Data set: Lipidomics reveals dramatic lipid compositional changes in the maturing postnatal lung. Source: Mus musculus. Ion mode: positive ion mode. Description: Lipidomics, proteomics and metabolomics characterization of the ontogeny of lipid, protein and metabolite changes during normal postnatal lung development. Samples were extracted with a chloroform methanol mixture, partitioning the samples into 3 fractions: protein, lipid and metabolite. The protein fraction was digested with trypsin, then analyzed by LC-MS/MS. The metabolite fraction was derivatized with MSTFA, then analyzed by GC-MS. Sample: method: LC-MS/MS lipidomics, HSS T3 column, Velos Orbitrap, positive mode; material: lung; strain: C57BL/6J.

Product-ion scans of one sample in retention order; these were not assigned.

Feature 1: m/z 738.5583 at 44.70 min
strong (>30%): 183.9602 569.5110 597.5566 679.4330 680.5682 700.4916 720.5294
medium (5-30%): 313.2021 468.4022 701.5234

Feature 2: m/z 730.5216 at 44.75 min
strong (>30%): 183.9951
medium (5-30%): 184.9771 186.0007
weak (<5%): 370.1581 372.3129 589.6244 671.4086 700.5526

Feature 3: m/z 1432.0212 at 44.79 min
strong (>30%): 678.5460 754.5847
medium (5-30%): 679.5867 692.5712 753.6246 768.5895 937.6215 1372.9904
weak (<5%): 680.5732 861.6252

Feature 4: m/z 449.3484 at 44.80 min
strong (>30%): 141.1042 142.1065 289.1992 290.1378 291.1072 309.2228
medium (5-30%): 85.1171 143.0867 308.1862 391.2225

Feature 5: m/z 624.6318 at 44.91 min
strong (>30%): 313.2390 339.2524 341.2796
medium (5-30%): 159.0373 171.1528 185.0894 201.1071 213.0942 239.1648 369.2757

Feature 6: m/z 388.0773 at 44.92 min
strong (>30%): 343.2320 358.7786 370.1232 371.2914
medium (5-30%): 184.1190 325.3194 326.3206 327.2437 353.4246 357.9046

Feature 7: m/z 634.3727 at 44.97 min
strong (>30%): 104.1065 184.0722
medium (5-30%): 616.4661
weak (<5%): 124.9992 258.1084 451.4119

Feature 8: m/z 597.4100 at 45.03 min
strong (>30%): 184.1837 579.5630
medium (5-30%): 185.0428 313.3133 414.1541 496.6681 537.4897 538.2976 539.3422 580.4348

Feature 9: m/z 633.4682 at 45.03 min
strong (>30%): 184.0721 264.2669 474.4636 492.4757
medium (5-30%): 104.1065 185.0754 236.2348 252.2304 280.2606 509.4385

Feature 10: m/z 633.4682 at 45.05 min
strong (>30%): 492.4804 616.5015
medium (5-30%): 184.0110 615.4454
weak (<5%): 493.2917 510.5244 524.3483 575.3451 587.5345 617.6652

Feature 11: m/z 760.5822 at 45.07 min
strong (>30%): 184.0330 450.3281 575.5471 700.4989
medium (5-30%): 422.3044 478.4447 495.5627 532.3163 619.4855
weak (<5%): 504.2967

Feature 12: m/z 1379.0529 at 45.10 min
strong (>30%): 678.5106 701.5345 861.5391
medium (5-30%): 692.5288 700.5034
weak (<5%): 683.5355 702.3058 715.5348 862.3640 1040.0573

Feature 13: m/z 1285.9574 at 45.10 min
strong (>30%): 184.0721
medium (5-30%): 104.1065 608.4613
weak (<5%): 98.9838 124.9991 198.0875 590.4503 678.5020

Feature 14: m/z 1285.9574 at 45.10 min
strong (>30%): 608.4617 678.4988 781.5659
medium (5-30%): 590.4489 622.4988 692.4858
weak (<5%): 679.2029 782.4412 791.5414 1226.9137

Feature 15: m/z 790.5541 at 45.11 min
strong (>30%): 184.0493 605.5164 649.6315 772.5551
medium (5-30%): 390.3150 401.2758 496.3947 667.5256 754.5020 773.5662

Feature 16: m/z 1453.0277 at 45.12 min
strong (>30%): 679.6405 680.5730 773.5367 775.5869
medium (5-30%): 641.5101 678.5604 692.6511 715.6081 774.6271 789.7545

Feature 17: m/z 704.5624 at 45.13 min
strong (>30%): 184.0719 185.0754
medium (5-30%): 186.0762
weak (<5%): 104.1065 124.9989 187.0798

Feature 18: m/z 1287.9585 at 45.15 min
strong (>30%): 184.0720
medium (5-30%): 104.1064 185.0755 608.4600 609.4637
weak (<5%): 124.9991 186.0764 591.4539 610.4672 679.5059

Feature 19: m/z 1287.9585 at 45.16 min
strong (>30%): 608.4960 609.4976 678.5264 679.5282 680.5277 782.6411
medium (5-30%): 591.4794 610.4939 781.6156 783.6049

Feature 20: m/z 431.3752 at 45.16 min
strong (>30%): 431.3771
medium (5-30%): 165.0898 166.0933 167.0956
weak (<5%): 98.9838 163.1104 164.1143 205.1208 206.1245 403.3454

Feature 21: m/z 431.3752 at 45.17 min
strong (>30%): 165.0292 166.0587 167.0642 403.3384 413.3270
medium (5-30%): 163.1348 205.0457 206.1142 402.3291 431.3789

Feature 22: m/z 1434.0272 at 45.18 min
strong (>30%): 678.4832 679.5760 680.5767 754.5366 755.5348 756.5558
medium (5-30%): 692.5738 693.6899 769.7833 770.6542

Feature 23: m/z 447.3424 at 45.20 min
strong (>30%): 141.0708 289.1193
medium (5-30%): 85.0877 99.1007 288.2462 307.1653
weak (<5%): 149.0956 286.9833

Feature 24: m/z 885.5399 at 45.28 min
strong (>30%): 184.0720
medium (5-30%): 185.0759 267.2091 285.2188 341.2450 341.3031 625.5169
weak (<5%): 104.1069 124.9994 359.2561

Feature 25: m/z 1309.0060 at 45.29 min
strong (>30%): 608.4658 609.4279 701.5475 702.5745 791.5172 792.5281
medium (5-30%): 590.5771 622.5950 804.6656 805.7319

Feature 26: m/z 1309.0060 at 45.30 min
strong (>30%): 608.4764 701.5526 791.5355
medium (5-30%): 590.5803 622.5824 700.7573 804.6812
weak (<5%): 683.6523 702.3877 715.6804

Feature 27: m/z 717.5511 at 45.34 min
strong (>30%): 183.9949
medium (5-30%): 658.4637 699.5253
weak (<5%): 184.9978 461.2774 534.5609 657.5001 700.5333

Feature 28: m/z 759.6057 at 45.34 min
strong (>30%): 183.9770 450.2734
medium (5-30%): 185.1007 422.3286 478.3842 504.2761 532.2667 618.5229 700.5682 741.6165

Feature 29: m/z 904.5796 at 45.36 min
strong (>30%): 678.5735 679.5223 886.5499
medium (5-30%): 446.5321 603.3977 744.2422 844.6725 846.1232 887.5986 895.1272

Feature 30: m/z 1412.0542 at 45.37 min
strong (>30%): 678.5157 679.4927 734.6144 735.5832
medium (5-30%): 692.6316 693.7013 748.5830 749.6680 1063.0001 1354.0228

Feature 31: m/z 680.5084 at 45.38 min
strong (>30%): 184.0720
medium (5-30%): 185.0756 186.0763
weak (<5%): 124.9991

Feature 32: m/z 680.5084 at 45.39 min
strong (>30%): 184.0826 185.0446
medium (5-30%): 186.0478

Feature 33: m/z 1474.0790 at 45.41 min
strong (>30%): 701.5892 702.5801 772.5839 773.6799 796.6740 955.6610 956.6881
medium (5-30%): 678.7001 786.6580 795.8564

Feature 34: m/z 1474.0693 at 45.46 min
strong (>30%): 678.5563 775.6752 798.6230 957.6635 958.7170
medium (5-30%): 701.4384 702.7227 774.6912 812.5665 981.5626

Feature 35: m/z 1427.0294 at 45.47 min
strong (>30%): 678.5356 679.5966 701.5994 725.5984 726.6514 748.6147 749.6108 909.5646
medium (5-30%): 724.7738 763.6282

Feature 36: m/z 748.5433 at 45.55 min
strong (>30%): 183.9814 730.5521
medium (5-30%): 364.1970 496.3858 563.4871 565.5642 607.5363 689.4508
weak (<5%): 385.3072 390.3425

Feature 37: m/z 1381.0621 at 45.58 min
strong (>30%): 678.5787 679.5452 701.5961 702.6024 861.6259 862.6006 863.5723
medium (5-30%): 680.5264 693.5636 703.6078

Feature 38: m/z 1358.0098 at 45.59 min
strong (>30%): 678.6263 679.5692 680.5121
medium (5-30%): 692.5558 693.5552 862.6083
weak (<5%): 694.5268 861.5728 1297.9502 1298.9216

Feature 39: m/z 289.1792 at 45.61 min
strong (>30%): 271.2448
medium (5-30%): 126.1487 135.1682 163.2136 184.2019 216.2753 229.2877 247.1953 253.2695 272.1848

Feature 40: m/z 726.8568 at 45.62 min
strong (>30%): 184.0244 667.5267
medium (5-30%): 666.5999 668.4659
weak (<5%): 184.8268 541.7416 543.5524 585.5779 708.6084 709.5105

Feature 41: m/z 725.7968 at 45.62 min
strong (>30%): 541.4751 542.4778 666.4701
medium (5-30%): 146.9808 184.0721 540.4714 665.4658
weak (<5%): 147.9852 185.0756 520.4943

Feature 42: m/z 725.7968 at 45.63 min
strong (>30%): 666.4885
medium (5-30%): 183.9926 665.5524 667.4751
weak (<5%): 541.4718 542.4781 543.3965

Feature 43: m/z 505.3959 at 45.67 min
strong (>30%): 251.1842 280.9910 445.3829 460.4209 487.4058 488.4318 489.1335
medium (5-30%): 206.1071 401.1287 442.2906

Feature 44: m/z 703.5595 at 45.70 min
strong (>30%): 183.9985
medium (5-30%): 184.9894 185.9703 685.5394
weak (<5%): 644.4383

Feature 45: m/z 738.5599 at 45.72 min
strong (>30%): 597.4528
medium (5-30%): 184.0794 595.5499 596.4695 679.4606 680.4998
weak (<5%): 555.4791 700.4849 720.5199

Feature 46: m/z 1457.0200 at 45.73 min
strong (>30%): 678.5139 679.5001 778.5673 779.5444
medium (5-30%): 692.5403 693.6229 755.5540 793.5374 938.6400 939.6854

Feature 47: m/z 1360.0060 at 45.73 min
strong (>30%): 184.0720
medium (5-30%): 124.9990 185.0755 186.0762
weak (<5%): 98.9836 104.1063 127.0034 187.0795

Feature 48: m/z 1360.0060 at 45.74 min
strong (>30%): 679.5221 680.5252 681.5347
medium (5-30%): 678.5408 682.5315 693.5698 694.6143 695.6189 863.5922 864.6505

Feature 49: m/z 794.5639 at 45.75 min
strong (>30%): 184.0077 609.5549
medium (5-30%): 653.7380 735.5251 776.6344
weak (<5%): 339.3841 386.3883 584.4503 696.6194 736.5304

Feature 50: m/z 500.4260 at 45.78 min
strong (>30%): 184.0719 262.2510
medium (5-30%): 104.1062 256.2621 280.2621
weak (<5%): 95.0848 146.0223 183.9378 395.1806 442.4147

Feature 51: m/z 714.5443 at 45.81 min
strong (>30%): 184.0721
medium (5-30%): 155.0094 211.0351
weak (<5%): 95.0850 98.9836 109.1006 124.9991 136.9990 185.0755 375.2262

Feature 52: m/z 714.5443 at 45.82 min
strong (>30%): 183.9812 655.4069 684.7019 696.3953
medium (5-30%): 211.0096 393.1102 394.3228 531.4908 545.4523 578.5422

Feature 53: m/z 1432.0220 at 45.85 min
strong (>30%): 678.5319 754.6036
medium (5-30%): 692.5221 768.6373 1373.1144
weak (<5%): 679.5423 704.2089 755.4547 861.7653 937.6826

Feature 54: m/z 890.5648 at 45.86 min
strong (>30%): 585.5657 630.6537 705.5209 831.4730 862.6268 872.4502
medium (5-30%): 628.7493 629.6472 704.5812 847.0706

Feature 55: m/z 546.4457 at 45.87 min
strong (>30%): 447.3159 528.4581
medium (5-30%): 486.5485 529.4401
weak (<5%): 184.1209 407.1662 460.2287 487.3724 488.3755 511.5542

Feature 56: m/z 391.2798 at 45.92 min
strong (>30%): 113.1084 148.9319 279.0858
medium (5-30%): 166.9667 261.0032 362.2868 373.3244 374.2675
weak (<5%): 276.7549 279.8367

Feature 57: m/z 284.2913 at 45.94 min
strong (>30%): 266.2271 267.0497
medium (5-30%): 137.1588 184.0654 193.0169 202.0782 225.0678 226.1871 239.2117 242.1825

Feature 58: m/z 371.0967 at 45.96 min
strong (>30%): 328.9879 355.0547
medium (5-30%): 129.0617 195.0764 241.1635 259.1656 294.9924 353.1209 361.2147 362.0149

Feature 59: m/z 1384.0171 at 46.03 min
strong (>30%): 678.5385 679.5413 680.6119 704.5951 705.5516 706.5259
medium (5-30%): 692.5638 693.5154 718.6191 719.5438

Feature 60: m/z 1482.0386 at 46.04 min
strong (>30%): 678.5448 704.5536 778.5859 804.5660
medium (5-30%): 692.5574 718.6295 792.5854 818.7051 961.6454 1423.0974

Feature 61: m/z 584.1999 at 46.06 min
strong (>30%): 237.0778 238.0782 239.0743
medium (5-30%): 311.0956 313.0939
weak (<5%): 184.0698 312.0964

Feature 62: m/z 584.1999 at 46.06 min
strong (>30%): 535.0897
medium (5-30%): 237.0038 238.0482 238.9926
weak (<5%): 311.0854 313.1076 371.0646 372.1283 373.0585 535.9630

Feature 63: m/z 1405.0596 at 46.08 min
strong (>30%): 701.5821 702.5531 704.5327 705.5182 887.6012 888.5986
medium (5-30%): 678.5201 718.5552 719.5326 728.5287

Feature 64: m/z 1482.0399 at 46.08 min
strong (>30%): 679.5533 704.5239 705.5546 706.5687 778.5410 779.5565 780.5468 805.5690 806.6455
medium (5-30%): 804.5236

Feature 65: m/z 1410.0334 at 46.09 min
strong (>30%): 704.5988 705.5916 706.5623
medium (5-30%): 718.5579 719.5883 720.6279 888.6292 1351.0953
weak (<5%): 732.6219 889.6487

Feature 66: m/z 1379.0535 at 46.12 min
strong (>30%): 678.5145 701.5724 861.5773
medium (5-30%): 692.5237
weak (<5%): 679.1855 683.6293 700.5684 704.5658 715.6809 887.5408

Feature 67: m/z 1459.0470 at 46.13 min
strong (>30%): 704.5336 705.5405 754.5476 755.5406 779.5451 780.5690
medium (5-30%): 679.5316 680.5167 781.5878 1400.0431

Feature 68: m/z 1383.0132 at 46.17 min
strong (>30%): 678.5351 679.4998 704.5005 705.4973
medium (5-30%): 692.4935 693.5096 718.5391 719.5090 861.6223 1323.9701

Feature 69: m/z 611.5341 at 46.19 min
strong (>30%): 269.1530 281.2079 355.0427 356.0684 357.0154 593.5132
medium (5-30%): 225.2878 307.2888 371.2821 594.4821

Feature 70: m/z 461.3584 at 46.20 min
strong (>30%): 85.1165 99.0747 141.0397 155.0826 289.0625 303.0878 307.1593 321.1871
medium (5-30%): 83.0931 148.9400

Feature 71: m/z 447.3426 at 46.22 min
strong (>30%): 141.0591 289.0258
medium (5-30%): 85.0732 99.0926 148.9984 307.1224
weak (<5%): 287.1924 289.9492 303.2261 429.4275

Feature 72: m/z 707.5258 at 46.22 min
strong (>30%): 184.0720 185.0756
medium (5-30%): 186.0763
weak (<5%): 124.9991 187.0799

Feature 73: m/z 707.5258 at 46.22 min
strong (>30%): 184.0125 185.0004
medium (5-30%): 185.9870
weak (<5%): 186.9817

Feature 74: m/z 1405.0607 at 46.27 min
strong (>30%): 701.5847 704.5259 887.5787
medium (5-30%): 718.5477
weak (<5%): 683.6526 700.6545 702.5894 705.1804 715.6040 888.3284

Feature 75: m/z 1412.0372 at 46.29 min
strong (>30%): 704.5602 705.5718 706.5557 707.5490
medium (5-30%): 678.5871 708.5365 720.5929 721.5826 734.5104 1353.0260

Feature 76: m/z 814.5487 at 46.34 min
strong (>30%): 544.3279 629.5320
medium (5-30%): 183.9679 627.4982 628.5609 673.5607 782.5828 796.7053
weak (<5%): 184.9295 645.5295

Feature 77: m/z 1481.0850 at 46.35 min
strong (>30%): 702.6107 778.6219 779.5782 780.8095 961.7043 962.7289 963.6219
medium (5-30%): 701.6863 703.6830 777.1228

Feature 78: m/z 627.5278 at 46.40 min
strong (>30%): 313.2415 339.2449 342.2681 371.3115 627.5357
medium (5-30%): 203.1186 341.2621 343.2952 345.3014 347.2508

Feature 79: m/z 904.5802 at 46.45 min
strong (>30%): 846.6188
medium (5-30%): 583.5639 705.5101 845.7162 886.7523
weak (<5%): 599.5990 704.4253 779.6454 828.6947 887.7975

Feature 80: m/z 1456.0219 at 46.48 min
strong (>30%): 678.5273 778.5266
medium (5-30%): 692.5090 792.5757 961.7097 1396.8517
weak (<5%): 704.5074 752.6121 779.4726 861.6708

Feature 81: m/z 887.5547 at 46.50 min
strong (>30%): 627.5597 702.6476 704.5460
medium (5-30%): 371.3543 701.6481
weak (<5%): 184.1087 297.1939 313.2957 718.6520 869.5565

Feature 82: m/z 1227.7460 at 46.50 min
strong (>30%): 704.6284 1168.0640
medium (5-30%): 450.1918 538.4403 807.7448 843.5762 846.7163 1163.7959 1210.1106 1219.7987

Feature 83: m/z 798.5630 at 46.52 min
strong (>30%): 184.0280 613.5037
medium (5-30%): 478.3347 626.5778 780.5139
weak (<5%): 327.2966 599.6208 614.1267 657.5079 739.4821

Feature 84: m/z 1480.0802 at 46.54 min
strong (>30%): 701.6033 702.5869 778.5908 779.5411 961.6257 962.6129
medium (5-30%): 704.5411 776.6151 792.5857 793.5846

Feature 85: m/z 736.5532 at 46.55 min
strong (>30%): 184.0040 551.4969 595.5122
medium (5-30%): 718.5892
weak (<5%): 184.9919 186.1090 311.2821 524.3496 677.5184 678.6226

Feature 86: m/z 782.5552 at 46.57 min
strong (>30%): 184.0074 641.5059
medium (5-30%): 185.0010 185.9932
weak (<5%): 187.0479 262.0443 610.6003 700.4843 723.5239 764.6448

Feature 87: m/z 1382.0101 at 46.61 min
strong (>30%): 678.4664 704.5377
medium (5-30%): 692.5447 718.6403 861.5216 887.5652
weak (<5%): 679.5078 705.6374 862.6702 1323.0211

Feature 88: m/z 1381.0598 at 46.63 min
strong (>30%): 678.5049 704.6002 887.5652
medium (5-30%): 677.5380 679.5106 702.5904 718.5698 861.6716 862.6400 863.6116

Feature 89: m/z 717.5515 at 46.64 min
strong (>30%): 184.0066
medium (5-30%): 658.5243 699.5081
weak (<5%): 185.0007 534.5426 576.5970 593.5409 700.6639

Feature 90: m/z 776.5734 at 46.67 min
strong (>30%): 184.0134 758.5249
medium (5-30%): 184.9908 591.6001 716.4502 717.4355
weak (<5%): 496.4203 522.3213 593.4949 718.4137

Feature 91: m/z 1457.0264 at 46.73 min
strong (>30%): 678.5115 704.5231 754.5381 780.5332
medium (5-30%): 679.4655 718.5571 768.5417 778.5538 779.5591 1398.9845

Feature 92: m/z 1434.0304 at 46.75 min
strong (>30%): 704.5305 705.5432 706.5466 728.5177 729.5322 730.5232
medium (5-30%): 719.6075 743.5889 744.5580 1374.9667

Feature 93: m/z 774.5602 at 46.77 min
strong (>30%): 183.9836
medium (5-30%): 184.9823 590.6097 757.5233
weak (<5%): 589.6968 634.5516 716.2849

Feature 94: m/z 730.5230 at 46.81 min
strong (>30%): 183.9942
medium (5-30%): 185.0042 185.9755
weak (<5%): 589.5919 671.4387 712.4265

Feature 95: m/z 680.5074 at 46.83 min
strong (>30%): 184.0719
medium (5-30%): 185.0755 186.0763
weak (<5%): 124.9991

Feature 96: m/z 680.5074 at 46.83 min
strong (>30%): 184.0521 185.0134
medium (5-30%): 186.0408

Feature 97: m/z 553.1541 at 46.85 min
strong (>30%): 237.0133 238.0350 239.1500 240.1992 504.1073 536.1974
medium (5-30%): 123.1063 124.0703 222.1674 535.5408

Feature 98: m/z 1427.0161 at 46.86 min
strong (>30%): 723.6356 724.6029 727.5321 1076.0194
medium (5-30%): 543.4705 678.4888 704.6096 726.5947 750.5713 961.8270

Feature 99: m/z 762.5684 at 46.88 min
strong (>30%): 184.1142 704.5698
medium (5-30%): 621.5775
weak (<5%): 185.1257 577.5637 582.5904 702.4281 705.5350 706.4888 744.5325

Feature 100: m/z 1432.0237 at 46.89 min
strong (>30%): 704.5453 728.5343
medium (5-30%): 718.5773 742.5647 887.6024 911.6879 1373.0978
weak (<5%): 729.5643 754.6187 813.6514
